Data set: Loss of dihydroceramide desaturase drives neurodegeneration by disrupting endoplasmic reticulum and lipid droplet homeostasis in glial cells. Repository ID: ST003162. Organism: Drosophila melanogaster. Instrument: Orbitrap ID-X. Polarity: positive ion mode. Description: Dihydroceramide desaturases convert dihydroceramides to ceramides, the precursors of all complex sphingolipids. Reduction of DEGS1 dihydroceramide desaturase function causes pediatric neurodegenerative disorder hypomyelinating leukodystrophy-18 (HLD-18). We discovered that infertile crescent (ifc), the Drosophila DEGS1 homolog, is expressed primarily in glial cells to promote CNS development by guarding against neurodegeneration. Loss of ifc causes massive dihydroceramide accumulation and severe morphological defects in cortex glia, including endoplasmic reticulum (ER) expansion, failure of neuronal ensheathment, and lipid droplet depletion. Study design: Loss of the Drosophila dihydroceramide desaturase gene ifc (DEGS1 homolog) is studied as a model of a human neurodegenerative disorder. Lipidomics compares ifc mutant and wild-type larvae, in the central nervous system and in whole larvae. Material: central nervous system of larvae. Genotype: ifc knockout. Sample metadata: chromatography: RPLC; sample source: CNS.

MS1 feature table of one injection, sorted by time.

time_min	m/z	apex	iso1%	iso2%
3.24	817.471	2.5e5	42	13
3.24	801.497	1.8e5	40	12
3.26	468.390	1.4e5	-	-
3.26	430.316	5.4e4	-	-
3.26	529.393	4.2e4	-	-
3.26	225.207	2.3e5	15	-
3.26	796.578	6.9e4	-	-
3.26	514.374	5.2e4	-	-
3.27	1122.736	1.1e5	-	-
3.28	463.267	2.4e5	27	-
3.28	528.390	1.1e5	-	-
3.28	469.393	4.2e4	-	-
3.28	757.471	3.1e5	43	12
3.28	440.358	2.1e5	-	-
3.28	822.594	1.3e5	54	-
3.28	512.416	1.2e5	-	-
3.28	808.578	7.5e4	42	-
3.28	556.442	5.6e4	-	-
3.28	753.551	5.5e4	-	-
3.28	1452.682	4.1e4	-	-
3.29	779.526	8.8e4	-	-
3.29	766.531	3.8e4	43	-
3.30	419.240	1.6e5	27	-
3.30	484.363	1.3e5	35	-
3.30	441.362	5.3e4	-	-
3.31	756.527	8.5e4	-	-
3.31	470.348	5.8e4	40	-
3.31	498.379	4.6e4	-	-
3.31	794.979	4.5e4	-	-
3.33	370.259	1.3e5	26	-
3.33	424.363	1.2e5	-	-
3.33	396.332	1.2e5	-	-
3.33	691.462	6.3e4	-	-
3.33	792.583	6.2e4	48	-
3.33	426.321	4.8e4	-	-
3.33	375.214	4.1e4	-	-
3.33	520.340	4.0e4	-	-
3.33	778.567	1.8e5	47	-
3.33	735.500	1.5e5	-	-
3.33	267.172	1.1e5	22	-
3.33	709.522	9.0e4	20	-
3.33	722.505	6.3e4	-	-
3.33	440.337	5.1e4	-	-
3.33	600.468	4.0e4	-	-
3.34	764.552	1.0e5	47	-
3.34	709.539	4.3e4	-	-
3.36	351.243	7.6e4	-	-
3.36	541.730	6.7e4	-	-
3.36	1167.794	4.9e4	-	-
3.36	970.943	4.0e4	-	-
3.37	452.277	2.4e5	23	-
3.37	708.519	1.3e5	-	-
3.37	198.953	7.5e4	-	-
3.37	678.478	7.0e4	-	-
3.37	379.305	6.4e4	-	-
3.37	483.981	4.3e4	-	-
3.38	647.436	1.5e5	-	-
3.38	748.557	7.1e4	51	-
3.38	1474.664	4.5e4	-	-
3.38	803.578	4.5e4	-	-
3.39	720.526	1.9e5	32	-
3.39	380.337	8.6e4	24	-
3.39	335.279	5.5e4	-	-
3.39	781.567	4.4e4	-	-
3.39	572.851	4.0e4	-	-
3.39	691.474	1.9e5	-	-
3.40	620.461	1.4e5	-	-
3.41	735.545	1.2e5	-	-
3.41	573.303	5.4e4	-	-
3.41	527.055	5.0e4	-	-
3.41	595.938	4.6e4	-	-
3.41	759.553	4.0e4	132	-
3.41	664.436	2.3e5	-	-
3.41	651.477	1.3e5	-	-
3.41	555.293	9.3e4	34	-
3.41	648.438	7.5e4	47	-
3.42	880.827	1.6e5	-	-
3.42	940.757	1.0e5	-	-
3.42	643.374	8.9e4	-	-
3.42	551.885	4.7e4	-	-
3.42	716.027	4.0e4	-	-
3.42	592.406	3.9e4	-	-
3.43	946.773	1.8e5	-	-
3.43	1078.772	1.5e5	-	-
3.43	704.531	1.1e5	52	-
3.43	1138.702	7.6e4	-	-
3.43	677.503	6.0e4	-	-
3.43	1116.721	5.5e4	-	-
3.43	638.809	4.8e4	-	-
3.43	992.925	3.9e4	-	-
3.43	528.899	2.9e5	-	-
3.43	691.518	1.4e5	-	-
3.44	384.347	1.7e5	29	-
3.44	621.464	1.4e5	-	-
3.44	634.452	8.9e4	40	-
3.44	1321.776	6.9e4	-	-
3.44	737.540	4.5e4	-	-
3.44	782.067	3.9e4	-	-
3.44	405.847	4.4e4	-	-
3.44	424.342	4.1e4	-	-
3.45	647.448	2.5e5	-	-
3.45	676.499	1.7e5	-	-
3.46	749.921	1.5e5	-	-
3.46	1145.812	8.1e4	-	-
3.46	431.909	4.4e4	-	-
3.46	742.811	8.8e4	-	-
3.46	1056.791	8.1e4	-	-
3.46	1144.718	8.0e4	-	-
3.46	715.527	6.1e4	-	-
3.46	704.516	4.9e4	-	-
3.47	498.282	4.5e4	-	-
3.47	634.417	5.7e4	-	-
3.47	1292.688	4.6e4	-	-
3.48	548.379	6.8e4	-	-
3.49	633.476	9.5e4	-	-
3.49	258.279	8.3e4	-	-
3.49	661.509	8.3e4	-	-
3.49	561.391	7.4e4	-	-
3.49	591.431	4.7e4	-	-
3.49	376.893	4.2e4	-	-
3.49	1100.754	1.5e5	-	-
3.49	524.298	5.6e4	-	-
3.49	650.449	5.2e4	-	-
3.50	603.421	2.3e5	-	-
3.50	902.809	2.3e5	-	-
3.50	1254.737	7.8e4	-	-
3.51	632.473	2.4e5	-	-
3.51	704.863	2.2e5	-	-
3.51	607.451	2.2e5	-	-
3.51	660.505	1.6e5	-	-
3.51	590.426	1.4e5	-	-
3.51	599.348	1.1e5	-	-
3.51	478.293	5.6e4	-	-
3.51	793.885	4.9e4	-	-
3.51	1452.682	4.8e4	-	-
3.51	447.259	4.3e4	-	-
3.51	970.941	3.8e4	-	-
3.51	969.848	1.0e5	-	-
3.51	704.516	4.8e4	-	-
3.51	748.542	4.1e4	-	-
3.52	560.388	3.1e5	-	-
3.52	947.867	1.6e5	-	-
3.52	198.953	9.9e4	-	-
3.52	660.489	5.1e4	-	-
3.52	550.869	4.6e4	-	-
3.52	1343.757	4.9e4	-	-
3.53	1123.830	1.1e5	-	-
3.53	617.180	7.0e4	-	-
3.53	1430.699	4.7e4	-	-
3.53	461.273	4.4e4	-	-
3.53	1182.666	4.1e4	-	-
3.54	616.177	1.1e5	-	-
3.54	598.453	1.3e5	-	-
3.54	403.233	9.4e4	-	-
3.54	483.647	8.4e4	-	-
3.54	1320.682	6.4e4	-	-
3.54	1342.661	5.7e4	-	-
3.54	1161.779	4.2e4	-	-
3.55	589.450	1.1e5	-	-
3.55	406.280	6.0e4	-	-
3.55	606.422	5.3e4	-	-
3.55	369.200	4.5e4	-	-
3.55	616.478	2.5e5	35	-
3.55	546.400	2.0e5	38	-
3.55	1298.700	7.1e4	-	-
3.55	574.432	5.2e4	-	-
3.55	573.411	4.3e4	-	-
3.55	990.736	3.9e4	-	-
3.56	559.395	2.5e5	-	-
3.56	484.384	6.4e4	-	-
3.56	599.455	4.2e4	-	-
3.56	1292.685	4.1e4	-	-
3.57	539.346	1.0e5	-	-
3.57	354.940	4.1e4	-	-
3.58	925.885	1.2e5	-	-
3.58	562.394	7.6e4	-	-
3.58	203.081	4.1e4	-	-
3.59	520.339	5.0e4	-	-
3.60	492.369	1.0e5	-	-
3.60	503.378	8.9e4	-	-
3.60	530.405	7.7e4	-	-
3.60	918.774	5.2e4	-	-
3.60	405.847	4.5e4	-	-
3.60	281.295	1.3e5	-	-
3.60	1160.684	5.9e4	-	-
3.60	718.531	5.6e4	-	-
3.60	546.427	5.6e4	-	-
3.60	511.294	4.9e4	-	-
3.61	581.810	5.7e4	-	-
3.61	372.347	3.9e4	-	-
3.62	502.374	3.0e5	-	-
3.62	359.207	2.2e5	21	-
3.62	489.383	1.5e5	-	-
3.62	674.505	9.4e4	-	-
3.63	515.369	1.4e5	-	-
3.63	489.379	1.2e5	-	-
3.63	453.221	1.1e5	-	-
3.63	968.754	1.0e5	-	-
3.63	222.029	8.6e4	-	-
3.63	529.384	6.8e4	-	-
3.63	514.374	6.6e4	-	-
3.63	573.957	1.1e5	-	-
3.64	1276.718	1.1e5	-	-
3.65	394.208	4.4e4	-	-
3.65	445.351	7.0e4	-	-
3.66	518.368	5.7e4	-	-
3.66	405.847	4.7e4	-	-
3.66	448.343	4.1e4	-	-
3.67	397.993	1.5e5	-	-
3.67	470.348	9.1e4	-	-
3.67	631.482	5.2e4	-	-
3.67	483.646	4.8e4	-	-
3.68	458.348	2.9e5	33	-
3.68	486.379	1.2e5	24	-
3.68	471.342	9.7e4	-	-
3.68	488.329	5.6e4	-	-
3.68	595.939	5.1e4	-	-
3.68	233.190	1.2e5	-	-
3.68	277.216	1.1e5	19	-
3.68	1101.848	5.7e4	-	-
3.69	485.358	5.4e4	-	-
3.69	794.979	5.0e4	-	-
3.69	793.885	4.7e4	-	-
3.70	630.479	1.2e5	-	-
3.70	444.365	5.6e4	-	-
3.70	1474.664	4.8e4	-	-
3.71	428.354	1.7e5	-	-
3.71	771.903	1.4e5	-	-
3.71	198.953	7.8e4	-	-
3.71	581.308	5.7e4	-	-
3.71	474.342	4.6e4	-	-
3.71	1496.645	4.0e4	-	-
3.71	356.287	9.0e4	-	-
3.71	1167.792	4.6e4	-	-
3.72	426.322	2.3e5	23	-
3.72	373.295	6.9e4	-	-
3.73	390.321	4.6e4	-	-
3.73	442.353	8.9e4	27	-
3.74	421.235	2.0e5	30	-
3.74	414.321	1.8e5	26	-
3.74	440.337	4.3e4	-	-
3.75	575.753	4.7e4	-	-
3.75	395.277	4.2e4	-	-
3.76	524.298	1.3e5	-	-
3.76	427.316	7.1e4	-	-
3.76	441.332	5.1e4	38	-
3.76	339.253	1.7e5	20	-
3.76	478.293	8.5e4	-	-
3.76	581.811	5.3e4	-	-
3.76	383.291	5.1e4	-	-
3.77	330.337	1.8e5	22	-
3.77	586.452	1.6e5	32	-
3.78	361.235	2.6e5	25	-
3.78	377.209	7.3e4	20	-
3.78	370.295	5.2e4	-	-
3.78	525.302	3.9e4	-	-
3.78	430.316	3.8e4	-	-
3.79	1279.778	8.7e4	77	-
3.79	428.323	4.4e4	-	-
3.80	440.373	1.1e5	31	-
3.80	543.430	5.8e4	-	-
3.80	592.327	4.1e4	53	-
3.82	542.426	1.9e5	-	-
3.82	427.265	7.4e4	79	-
3.84	570.458	4.8e4	-	-
3.85	363.220	1.1e5	21	-
3.91	498.400	2.3e5	26	-
3.92	526.431	6.7e4	-	-
3.94	595.318	5.5e4	30	-
3.96	496.340	5.0e4	30	-
3.97	454.374	2.2e5	26	5
3.97	355.284	1.2e5	21	-
3.97	354.337	1.1e5	26	-
3.97	482.405	1.1e5	-	-
3.97	854.584	4.2e4	56	-
3.98	372.347	1.3e5	29	-
3.98	417.405	6.0e4	30	-
4.01	439.382	4.1e4	-	-
4.03	810.557	6.3e4	44	-
4.03	656.494	5.7e4	-	-
4.05	410.348	1.5e5	-	-
4.06	438.379	1.7e5	-	-
4.06	393.321	4.2e4	-	-
4.09	766.531	7.9e4	48	15
4.10	349.295	5.0e4	23	-
4.11	400.342	1.9e5	24	-
4.14	366.321	4.4e4	-	-
4.15	355.284	2.8e5	23	-
4.15	394.353	1.7e5	23	-
4.15	373.295	4.7e4	28	-
4.15	722.505	1.1e5	47	12
4.15	390.321	5.7e4	22	-
4.18	399.358	4.2e4	34	-
4.20	454.293	6.7e4	31	-
4.20	402.358	6.6e4	-	-
4.20	350.327	5.1e4	18	-
4.23	678.479	1.5e5	40	10
4.26	592.327	1.4e5	38	-
4.26	564.296	4.3e4	38	-
4.27	634.374	9.2e4	39	10
4.27	372.347	9.7e4	20	-
4.31	634.453	2.0e5	36	9
4.31	486.379	4.4e4	26	-
4.31	496.340	2.7e5	25	5
4.36	850.542	1.7e5	51	14
4.36	522.355	1.1e5	34	12
4.37	425.775	9.4e4	45	-
4.39	590.426	2.1e5	34	7
4.41	644.494	4.8e4	34	-
4.45	547.404	6.5e4	18	-
4.46	574.431	5.5e4	36	-
4.47	546.400	2.2e5	-	-
4.47	328.321	5.1e4	23	-
4.50	426.358	2.4e5	30	5
4.55	502.374	2.1e5	28	5
4.55	600.468	7.3e4	-	-
4.56	530.405	8.5e4	-	-
4.58	556.442	9.0e4	33	-
4.60	424.363	9.1e4	-	-
4.62	480.309	2.3e5	27	4
4.62	486.379	9.4e4	30	-
4.62	458.348	8.7e4	29	-
4.62	339.289	3.9e4	-	-
4.65	714.536	4.2e4	43	-
4.66	512.416	1.1e5	-	-
4.69	442.353	6.4e4	32	-
4.72	522.355	2.4e5	29	7
4.74	253.239	9.3e4	-	-
4.77	225.207	1.8e5	-	-
4.78	468.390	1.2e5	27	-
4.82	496.421	6.8e4	31	-
4.85	478.356	1.8e5	23	7
4.86	464.340	2.6e5	29	5
4.86	452.395	8.9e4	-	-
4.86	450.325	6.6e4	28	-
4.87	422.294	2.1e5	21	7
4.88	850.542	6.9e4	49	-
4.90	414.322	5.4e4	30	-
4.90	600.335	3.9e4	-	-
4.90	574.320	1.8e5	37	8
4.91	557.293	1.0e5	36	-
4.92	630.382	1.4e5	36	9
4.92	658.413	1.4e5	41	-
4.94	702.536	4.9e4	-	-
4.95	360.363	1.9e5	26	-
4.99	408.368	8.9e4	-	-
5.03	614.484	1.1e5	36	-
5.03	658.510	7.4e4	-	-
5.07	570.458	1.5e5	-	-
5.08	644.494	4.2e4	39	-
5.10	398.233	4.2e4	27	-
5.14	492.324	1.5e5	33	-
5.14	576.418	1.4e5	37	-
5.14	518.339	9.5e4	27	-
5.15	475.297	2.6e5	33	6
5.15	562.402	1.7e5	40	9
5.15	526.314	9.8e4	26	-
5.15	663.523	5.6e4	43	-
5.15	649.507	4.6e4	41	-
5.17	600.468	5.6e4	38	-
5.17	554.463	4.5e4	-	-
5.19	526.431	1.9e5	-	-
5.21	571.461	5.0e4	-	-
5.24	556.442	6.0e4	35	-
5.26	483.409	6.0e4	-	-
5.27	510.436	9.9e4	-	-
5.29	482.405	2.0e5	-	-
5.32	527.435	6.3e4	-	-
5.34	512.416	7.1e4	34	-
5.38	438.379	1.7e5	26	-
5.38	466.410	1.7e5	29	-
5.38	287.158	4.6e4	19	-
5.40	421.352	4.1e4	-	-
5.43	468.390	7.0e4	32	-
5.47	718.489	6.2e4	45	14
5.48	394.353	6.8e4	-	-
5.48	423.388	5.5e4	-	-
5.48	690.458	4.1e4	42	-
5.49	402.394	4.1e4	31	-
5.50	446.384	4.6e4	31	-
5.52	424.363	5.5e4	25	-
5.53	452.395	5.7e4	25	-
5.55	378.358	6.6e4	-	-
5.59	336.326	8.9e4	-	-
5.59	377.326	7.2e4	-	-
5.60	422.384	2.0e5	-	-
5.60	339.289	4.0e4	-	-
5.61	408.368	6.0e4	22	-
5.61	399.310	5.0e4	27	-
5.64	446.384	5.4e4	26	-
5.75	427.321	1.6e5	32	-
5.79	623.349	7.9e4	36	-
5.86	352.321	1.7e5	27	-
5.87	782.985	8.8e4	-	-
5.88	522.327	5.6e4	-	-
5.88	439.426	4.8e4	29	-
5.88	781.982	1.9e5	91	-
5.91	521.992	8.7e4	-	-
5.97	314.342	9.9e4	21	-
5.97	521.657	8.3e4	-	-
